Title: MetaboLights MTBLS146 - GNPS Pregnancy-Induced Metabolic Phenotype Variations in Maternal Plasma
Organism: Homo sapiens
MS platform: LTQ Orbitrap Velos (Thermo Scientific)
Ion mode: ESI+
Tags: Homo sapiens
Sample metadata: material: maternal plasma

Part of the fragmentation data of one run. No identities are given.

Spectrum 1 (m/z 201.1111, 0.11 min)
[129.0559,100.0]; [183.1023,95.9]; [111.1255,31.3]; [169.0684,18.5]; [147.0726,7.3]; [101.1241,4.4]; [173.0276,4.2]; [157.1013,2.5]; [155.0675,2.2]; [165.1406,1.5]; [158.0148,1.2]; [187.0240,1.1]; [183.8949,1.0]; [137.1542,1.0]

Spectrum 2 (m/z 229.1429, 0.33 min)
[211.1501,100.0]; [147.1057,45.8]; [129.1011,36.4]; [193.1373,13.2]; [111.0992,6.9]; [141.1314,4.5]; [197.0697,3.3]; [101.1387,2.3]; [183.1195,1.6]; [201.1229,1.3]; [185.1537,1.2]; [199.0458,1.0]

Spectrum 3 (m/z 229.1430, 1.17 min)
[211.1794,100.0]; [147.1117,48.2]; [129.1013,40.0]; [193.1611,12.3]; [111.1239,7.1]; [141.1314,3.8]; [197.0313,2.6]; [183.1149,1.8]; [201.1167,1.3]; [169.1110,1.3]; [185.1798,1.2]

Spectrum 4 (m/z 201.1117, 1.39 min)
[129.1083,100.0]; [183.1018,98.5]; [111.0988,30.3]; [169.0401,17.2]; [147.1077,6.8]; [101.1223,4.7]; [173.0607,3.3]; [165.1414,2.7]; [155.0237,2.6]; [157.0287,2.2]; [153.1194,1.9]; [187.0213,1.5]

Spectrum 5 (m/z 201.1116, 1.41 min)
[129.0974,100.0]; [183.1044,97.4]; [111.0922,30.4]; [169.0073,16.5]; [147.0960,7.0]; [101.1147,3.9]; [173.0613,3.8]; [155.0413,3.2]; [153.1790,2.5]; [165.1875,2.4]; [157.0024,2.3]; [159.1445,1.5]

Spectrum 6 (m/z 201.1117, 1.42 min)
[129.0157,100.0]; [183.0541,97.9]; [111.0664,29.1]; [169.0060,17.0]; [147.0563,7.4]; [101.0607,4.9]; [154.9811,3.8]; [172.9535,3.5]; [165.1877,2.5]; [153.1609,1.7]; [157.0989,1.6]; [187.0085,1.3]; [159.0786,1.1]

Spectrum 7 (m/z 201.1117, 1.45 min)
[183.0894,100.0]; [129.0761,97.3]; [111.1251,28.4]; [168.9955,13.3]; [147.0692,6.5]; [155.0363,5.9]; [101.1220,4.0]; [173.1714,3.4]; [153.0900,2.7]; [165.1344,2.3]; [157.0775,2.2]; [171.0907,1.9]; [141.1710,1.2]; [159.1512,1.0]

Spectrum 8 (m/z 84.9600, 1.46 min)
[57.0315,100.0]; [66.9858,41.0]; [58.9968,5.7]; [71.0392,4.2]

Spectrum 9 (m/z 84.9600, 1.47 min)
[57.1009,100.0]; [67.1042,81.6]; [73.0750,10.8]; [55.1421,9.4]; [59.0424,7.7]; [70.9743,3.5]

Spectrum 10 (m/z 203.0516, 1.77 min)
[143.1213,100.0]; [129.1674,24.0]; [83.0505,19.5]; [185.0634,14.9]; [81.0251,12.3]; [157.1078,8.7]; [113.1407,3.3]; [159.1307,3.1]; [145.1814,2.0]

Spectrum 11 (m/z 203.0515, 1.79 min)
[143.1580,100.0]; [185.1327,17.3]; [83.0359,12.3]; [81.0364,5.9]; [156.9588,4.3]; [130.1605,1.6]; [143.8808,1.5]

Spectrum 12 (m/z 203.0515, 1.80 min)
[143.0258,100.0]; [185.2219,23.5]; [82.9298,10.1]; [171.0703,3.4]; [113.0773,3.2]; [155.0376,1.5]

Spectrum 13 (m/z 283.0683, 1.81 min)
[239.1305,100.0]; [153.0360,43.5]; [214.8821,27.2]; [224.9093,15.6]; [217.2464,14.2]; [244.9726,13.8]; [219.1629,11.8]; [246.9411,8.4]; [223.0071,7.6]; [240.1752,7.0]; [157.1574,4.2]; [141.0244,3.2]; [164.9820,3.0]; [251.0482,2.6]; [265.2082,2.0]; [207.1151,1.7]; [253.2006,1.5]; [236.9630,1.1]; [154.0494,1.0]

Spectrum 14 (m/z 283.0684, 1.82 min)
[239.0362,100.0]; [152.9782,45.4]; [214.8499,20.6]; [217.1563,16.4]; [219.1048,14.9]; [246.9814,14.4]; [244.9999,13.3]; [224.9394,11.2]; [222.9107,8.4]; [240.0836,8.1]; [207.2364,5.2]; [141.0152,4.6]; [265.1733,3.7]; [164.8953,3.2]; [237.0734,2.5]; [157.1592,2.4]; [253.1935,2.4]; [97.0797,1.6]; [220.1305,1.4]; [225.8781,1.2]; [154.0150,1.0]

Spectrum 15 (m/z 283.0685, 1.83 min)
[239.0530,100.0]; [153.0274,43.4]; [224.9317,15.6]; [214.7822,15.3]; [219.1117,14.3]; [217.0898,12.7]; [141.0077,11.1]; [244.9124,9.9]; [246.9796,8.6]; [222.9501,6.4]; [240.1346,5.6]; [164.9481,4.7]; [253.1357,2.9]; [265.2782,2.9]; [157.1551,2.0]; [218.0627,1.6]; [220.1497,1.6]; [200.9717,1.4]; [158.1430,1.4]; [251.0726,1.3]; [236.9881,1.3]; [153.9473,1.0]

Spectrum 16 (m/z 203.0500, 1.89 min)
[143.1018,100.0]; [185.1344,43.8]; [147.1249,11.1]; [175.1472,8.0]; [159.1196,5.9]; [116.0883,5.6]; [113.1134,5.5]; [144.0329,2.0]; [172.9543,1.1]

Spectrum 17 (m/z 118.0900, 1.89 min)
[58.0083,100.0]; [59.0741,96.7]; [101.0828,91.0]; [76.0555,53.8]; [86.0520,11.2]; [85.0525,9.7]; [73.0918,9.5]; [90.0137,5.0]; [100.0793,4.9]; [98.0986,4.0]; [75.1053,2.3]

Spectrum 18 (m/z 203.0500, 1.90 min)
[143.0767,100.0]; [185.1737,52.2]; [172.1641,40.4]; [158.1577,29.3]; [133.1196,20.8]; [175.0364,10.5]; [115.0690,5.7]; [83.0784,4.0]; [166.9874,3.7]; [140.1865,3.7]; [81.0779,3.6]

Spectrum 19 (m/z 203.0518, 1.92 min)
[172.1408,100.0]; [158.0769,89.3]; [116.1105,77.7]; [185.0280,36.6]; [133.0864,30.8]; [143.0570,29.6]; [159.1394,1.8]; [126.0988,1.6]; [172.9825,1.4]; [132.1353,1.3]; [141.0875,1.3]

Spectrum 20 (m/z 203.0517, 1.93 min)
[172.1103,100.0]; [158.1433,60.4]; [133.0812,57.3]; [88.1260,31.1]; [143.0770,22.5]; [185.0518,12.8]; [70.0859,8.3]; [112.0856,3.7]; [159.1481,2.3]; [160.0579,2.1]; [150.1340,2.0]; [127.0475,1.7]; [71.0688,1.6]; [83.1062,1.3]; [144.9997,1.2]; [184.0222,1.1]; [113.1318,1.1]

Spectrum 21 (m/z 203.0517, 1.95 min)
[172.0928,100.0]; [116.0813,47.9]; [158.1175,44.7]; [133.1274,40.1]; [88.1068,25.1]; [115.0367,22.9]; [185.1053,16.9]; [143.1338,15.0]; [70.0509,6.6]; [132.0991,3.9]; [160.0874,2.4]; [126.1192,2.3]; [186.1393,1.9]; [173.0746,1.5]; [113.0896,1.5]; [116.9126,1.4]; [129.1597,1.2]; [175.0723,1.1]

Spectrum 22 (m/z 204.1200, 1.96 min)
[85.0753,100.0]; [145.0613,82.3]; [60.1207,14.3]; [144.1559,6.0]

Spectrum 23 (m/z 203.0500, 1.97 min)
[172.1107,100.0]; [116.0785,70.3]; [143.1203,62.4]; [185.1416,53.3]; [133.1526,45.2]; [100.1382,44.3]; [186.0887,11.0]; [174.0421,9.7]; [188.1810,6.9]; [129.9497,6.9]; [161.1401,6.2]; [72.0301,6.0]; [157.2064,5.6]; [113.1169,5.1]; [175.1917,4.9]; [184.1226,4.5]; [173.1150,2.8]; [146.0008,2.8]; [132.1671,2.7]; [98.9962,2.0]; [140.1328,1.6]; [90.0660,1.5]; [87.0323,1.1]

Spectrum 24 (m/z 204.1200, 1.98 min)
[85.0537,100.0]; [145.0738,86.7]; [60.0697,16.3]; [144.0993,6.6]

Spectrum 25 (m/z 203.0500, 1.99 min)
[172.1557,100.0]; [143.0332,68.1]; [116.1359,50.9]; [185.2038,47.5]; [88.1025,31.6]; [158.1616,31.4]; [126.1544,12.5]; [186.1531,6.5]; [160.0733,6.5]; [168.1562,4.3]; [146.0581,3.5]; [188.0417,3.1]; [118.0971,3.0]; [171.1187,2.9]; [70.0849,2.6]; [130.1387,2.5]; [157.1880,2.2]; [72.1007,2.1]; [81.0772,2.1]; [114.0466,1.4]; [147.1470,1.1]

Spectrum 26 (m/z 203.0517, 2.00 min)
[172.1586,100.0]; [143.0683,73.6]; [158.1303,68.1]; [185.1724,49.7]; [133.1203,46.3]; [186.1251,17.6]; [100.0755,14.0]; [83.0079,11.8]; [160.1502,10.0]; [157.1083,9.5]; [125.1264,6.9]; [171.1884,4.7]; [159.0294,2.0]; [120.0715,1.8]; [103.1187,1.6]

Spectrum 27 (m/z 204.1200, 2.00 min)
[85.0284,100.0]; [145.0393,84.8]; [60.0698,13.3]

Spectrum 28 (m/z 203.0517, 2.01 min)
[143.0175,100.0]; [172.1756,68.0]; [185.0722,40.8]; [116.1519,33.2]; [158.1725,31.6]; [133.1541,24.4]; [100.0586,15.6]; [115.0461,7.0]; [113.0422,5.1]; [158.8243,4.5]; [187.9299,3.1]; [70.0358,2.6]; [186.0870,2.1]; [125.1381,2.0]; [126.1559,1.9]; [139.1611,1.8]; [81.0827,1.7]; [157.1153,1.1]

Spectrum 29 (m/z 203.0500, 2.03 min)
[142.9663,100.0]; [158.0829,82.3]; [172.1812,58.9]; [185.1405,57.3]; [113.1255,40.8]; [133.1273,36.1]; [129.1589,8.2]; [82.9790,7.1]; [132.0475,5.2]; [171.0568,5.2]; [166.9339,1.5]; [127.1424,1.4]

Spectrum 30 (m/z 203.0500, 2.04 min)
[143.0984,100.0]; [158.1590,98.7]; [172.0941,83.1]; [185.1093,66.7]; [115.1290,28.5]; [116.1423,23.2]; [100.1216,15.5]; [144.0019,10.1]; [175.1187,8.3]; [83.0869,6.3]; [172.9036,4.7]; [156.0072,4.6]; [159.1003,3.2]; [125.0512,3.2]; [186.1420,2.9]; [85.0483,1.6]

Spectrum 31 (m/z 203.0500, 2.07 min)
[143.0510,100.0]; [172.1547,84.4]; [185.0166,74.5]; [158.2013,46.7]; [112.9419,15.0]; [116.1559,13.3]; [186.1718,11.3]; [112.0530,9.1]; [175.0998,8.7]; [164.9432,7.1]; [173.0068,6.6]; [160.1512,5.6]; [115.0683,5.2]; [139.0308,3.7]; [147.1495,3.3]; [71.0920,3.2]; [71.9915,2.8]; [144.0712,2.5]

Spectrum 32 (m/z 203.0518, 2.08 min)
[143.0892,100.0]; [158.1140,62.1]; [172.1354,58.1]; [185.1212,48.9]; [186.1967,22.5]; [133.1645,17.1]; [81.0672,11.9]; [164.9907,9.4]; [126.1682,8.9]; [159.1558,8.1]; [175.1836,7.8]; [141.0602,7.7]; [146.1786,5.6]; [113.1189,4.0]; [130.1201,3.8]; [160.0460,3.2]

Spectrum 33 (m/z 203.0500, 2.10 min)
[143.0957,100.0]; [158.1571,86.9]; [172.1745,84.8]; [185.0378,44.4]; [116.1374,33.0]; [115.1439,20.9]; [159.1633,14.3]; [114.1537,13.1]; [83.0348,9.7]; [186.1984,7.9]; [125.1334,6.6]; [147.1746,5.1]; [128.1071,4.3]; [131.0987,3.8]; [183.0984,2.2]

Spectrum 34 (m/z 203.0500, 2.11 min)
[185.0685,100.0]; [172.2141,95.4]; [116.1500,80.4]; [143.0595,71.3]; [115.0680,23.3]; [175.0936,22.3]; [100.0819,14.3]; [186.0447,5.8]; [173.8201,5.5]; [167.1264,5.4]; [130.1278,4.4]; [126.0864,3.9]; [171.1797,3.9]; [160.0178,3.5]; [150.0016,1.7]

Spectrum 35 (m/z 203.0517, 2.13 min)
[172.1670,100.0]; [185.1362,73.3]; [143.0706,53.9]; [159.0980,13.3]; [175.1043,8.4]; [188.1486,6.6]; [166.9200,5.2]; [110.9993,5.0]; [83.0119,4.2]; [133.1766,3.6]; [149.9843,3.2]; [186.0725,3.1]; [113.0551,2.4]; [147.0984,2.2]; [141.1419,1.3]; [126.0826,1.3]

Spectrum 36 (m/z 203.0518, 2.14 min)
[172.2072,100.0]; [143.0619,82.1]; [185.2029,49.4]; [116.1106,35.9]; [158.1998,32.7]; [175.0555,18.7]; [159.1433,15.0]; [88.1154,13.0]; [160.1581,12.2]; [147.1785,10.3]; [150.9207,8.9]; [139.0497,7.3]; [150.1197,4.4]; [186.1217,3.8]; [160.9986,2.8]; [83.0907,2.7]; [165.1483,2.6]; [102.0578,1.8]

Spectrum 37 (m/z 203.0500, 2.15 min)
[143.0930,100.0]; [185.0671,74.5]; [116.1317,70.9]; [133.1325,62.4]; [158.1256,49.4]; [175.0614,25.5]; [115.1142,22.8]; [100.0763,18.6]; [83.0094,18.2]; [147.1737,11.0]; [158.9100,10.5]; [126.0969,7.7]; [160.0562,7.4]; [131.1307,6.9]; [113.1008,3.5]

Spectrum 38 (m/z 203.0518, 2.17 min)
[172.0747,100.0]; [143.1363,85.0]; [133.1750,45.5]; [158.1913,44.2]; [175.0668,43.5]; [185.1298,36.5]; [188.0640,17.4]; [100.1042,14.0]; [160.1057,13.6]; [113.1160,12.5]; [142.0206,5.2]; [161.1862,4.9]; [132.1366,4.8]; [146.0193,3.8]; [83.0837,2.0]; [85.0660,1.3]

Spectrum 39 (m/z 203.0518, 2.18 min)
[172.1281,100.0]; [143.0840,74.7]; [116.1220,57.5]; [185.0752,52.9]; [115.1059,50.3]; [158.1862,49.1]; [133.1033,29.9]; [70.0236,20.1]; [100.1228,18.0]; [159.0689,17.4]; [175.0951,17.0]; [63.0414,5.7]; [144.1568,5.3]; [131.0505,4.6]; [130.1418,4.4]; [165.0409,3.5]; [111.9713,2.4]

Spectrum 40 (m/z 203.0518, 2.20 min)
[185.0691,100.0]; [172.1742,80.6]; [143.0438,79.0]; [158.1024,54.1]; [116.0903,51.4]; [133.1001,24.6]; [159.1823,9.3]; [155.0036,8.4]; [113.1064,8.1]; [82.9954,7.5]; [175.1228,7.1]; [128.1071,6.4]; [144.1595,6.1]; [125.9443,5.1]; [167.1032,2.8]; [161.0760,1.9]

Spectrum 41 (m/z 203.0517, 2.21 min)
[143.0693,100.0]; [172.1913,84.4]; [158.1641,58.5]; [185.1203,30.8]; [100.0724,30.3]; [186.1328,9.5]; [113.1465,8.4]; [160.0501,7.8]; [146.0296,7.2]; [114.1233,6.7]; [174.9767,5.4]; [157.2053,5.0]; [72.0521,3.9]; [131.0580,3.7]; [159.1788,2.9]; [140.9919,1.5]

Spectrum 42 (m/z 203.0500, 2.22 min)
[143.1038,100.0]; [172.1041,72.6]; [158.0377,60.9]; [185.0839,38.2]; [133.1604,30.8]; [100.0959,29.8]; [115.1419,26.5]; [160.0771,18.5]; [175.0460,17.8]; [160.9109,8.9]; [146.1936,7.7]; [173.0920,7.0]; [171.2032,5.1]; [157.1433,3.5]; [71.0780,2.8]; [86.1148,2.5]; [188.0222,2.3]; [71.9554,2.0]; [167.1146,1.8]

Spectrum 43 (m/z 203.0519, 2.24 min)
[172.1749,100.0]; [143.0613,98.6]; [158.1336,58.0]; [185.1078,54.2]; [116.0908,43.8]; [175.0837,30.5]; [161.1903,16.9]; [188.0252,15.2]; [186.1092,13.0]; [115.0740,12.5]; [159.0242,10.2]; [160.1620,7.8]; [167.1019,7.1]; [99.1283,6.4]; [139.0860,4.8]; [109.0529,3.7]; [132.0005,3.6]; [72.0882,3.2]; [150.1955,2.4]; [114.1428,2.3]; [84.0727,2.2]; [146.0669,2.2]; [117.0392,2.1]; [63.0129,1.8]

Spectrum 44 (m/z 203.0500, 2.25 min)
[172.2010,100.0]; [143.0907,74.8]; [185.1134,51.3]; [158.0931,45.1]; [116.1259,38.8]; [175.1828,20.3]; [125.0716,18.3]; [113.1087,12.9]; [160.1742,10.7]; [129.1658,10.4]; [105.0761,7.3]; [141.1091,7.0]; [186.0956,4.2]; [145.0350,3.4]; [102.1111,3.2]; [188.0492,2.1]; [149.9555,2.1]; [103.1064,2.0]; [146.0712,1.7]

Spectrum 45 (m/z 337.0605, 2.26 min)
[203.1099,100.0]; [247.1042,86.8]; [204.0345,71.1]; [217.0791,64.4]; [279.1120,58.7]; [175.0790,23.2]; [233.0975,20.0]; [221.0645,12.3]; [293.1400,12.1]; [291.1369,9.9]; [132.0506,8.4]; [138.0992,7.6]; [275.0946,5.5]; [146.0557,4.0]; [178.0376,3.7]; [160.0741,3.3]; [235.1811,3.2]; [279.8393,2.7]; [213.0552,2.5]; [278.1539,2.4]; [261.1328,2.1]; [277.1065,2.0]; [229.1353,1.7]; [189.0453,1.6]; [205.0161,1.5]; [319.1055,1.5]; [190.0953,1.4]; [249.1819,1.2]

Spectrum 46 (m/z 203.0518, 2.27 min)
[172.1443,100.0]; [143.0442,58.9]; [185.0580,58.3]; [158.0784,51.9]; [116.0992,51.6]; [133.1174,30.5]; [186.1287,23.7]; [175.0955,23.3]; [159.0263,20.1]; [167.1698,10.6]; [146.0210,6.6]; [127.9944,6.3]; [141.0310,4.4]; [62.9944,3.5]; [161.0786,3.2]; [173.0755,2.5]; [71.0766,2.0]; [113.0662,1.9]; [147.1055,1.8]; [82.9406,1.4]

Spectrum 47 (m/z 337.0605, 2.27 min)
[203.0774,100.0]; [247.1053,89.1]; [204.0291,69.0]; [217.1003,64.9]; [279.1093,60.4]; [175.0818,22.1]; [233.1064,19.2]; [221.0845,11.1]; [293.1476,10.8]; [291.1127,9.7]; [138.1019,8.0]; [132.0997,7.7]; [275.1287,7.0]; [146.0711,4.2]; [178.0340,3.7]; [160.0755,3.7]; [235.1554,3.1]; [213.1673,2.8]; [319.2134,2.2]; [278.1307,2.1]; [189.0831,1.8]; [261.1684,1.8]; [229.1306,1.7]; [190.0319,1.5]; [205.0350,1.5]; [249.1472,1.2]; [191.1765,1.2]; [277.0992,1.2]

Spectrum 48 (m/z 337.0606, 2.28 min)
[203.0448,100.0]; [247.1049,93.5]; [203.9843,77.1]; [217.0558,68.2]; [279.0906,64.9]; [175.0394,25.0]; [233.0663,20.1]; [293.1004,12.6]; [221.0529,12.1]; [291.0573,10.4]; [138.0852,7.6]; [132.0151,7.6]; [275.0782,6.7]; [146.0298,5.3]; [178.0533,3.9]; [235.0913,3.4]; [160.0334,3.0]; [213.0536,2.8]; [319.2433,2.4]; [277.1319,2.1]; [189.0684,1.9]; [261.0794,1.9]; [278.0956,1.9]; [205.0588,1.5]; [189.9887,1.4]; [249.1230,1.3]; [231.0996,1.3]; [248.0857,1.3]

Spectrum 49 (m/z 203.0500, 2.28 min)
[185.1427,100.0]; [172.0683,92.7]; [143.0065,85.2]; [116.0927,74.1]; [88.1050,54.9]; [158.0932,54.4]; [133.1454,31.9]; [175.1833,21.6]; [159.9570,16.5]; [131.1256,16.3]; [115.0921,15.4]; [171.1153,15.0]; [186.1496,12.7]; [121.1489,7.8]; [145.9987,7.1]; [107.1107,3.5]; [128.0992,2.9]; [159.1664,2.9]; [135.1658,2.2]; [149.9533,1.7]; [90.0257,1.7]

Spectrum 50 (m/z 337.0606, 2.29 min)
[203.0738,100.0]; [247.0987,86.1]; [204.0200,66.6]; [217.0703,63.0]; [279.1129,62.1]; [175.0677,24.0]; [233.0818,18.3]; [293.1148,12.5]; [221.0762,11.3]; [291.0823,10.4]; [132.0280,8.3]; [138.0984,7.2]; [275.1384,6.6]; [146.0479,4.2]; [178.0189,3.4]; [160.0633,3.2]; [235.0808,3.0]; [319.2508,2.6]; [213.0523,2.6]; [277.0850,2.2]; [261.1338,2.1]; [189.0810,2.0]; [190.0910,1.9]; [229.1841,1.6]; [205.0296,1.5]; [231.1498,1.3]; [248.1359,1.1]; [280.1431,1.1]

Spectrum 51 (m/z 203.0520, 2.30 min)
[172.2020,100.0]; [116.1467,73.5]; [158.1639,69.7]; [185.1033,56.1]; [133.1582,43.1]; [143.1665,40.9]; [175.1372,30.3]; [160.0735,16.9]; [161.1487,13.1]; [125.0693,13.1]; [159.1542,13.0]; [126.1195,9.1]; [147.1934,7.4]; [117.9757,6.1]; [83.0869,5.7]; [117.0710,4.7]; [119.1436,4.7]; [121.1593,4.1]; [129.0716,3.5]; [130.1505,3.2]; [131.1709,3.2]; [157.0527,3.1]; [146.1332,2.1]; [150.1845,1.9]; [140.1732,1.6]; [71.0739,1.4]
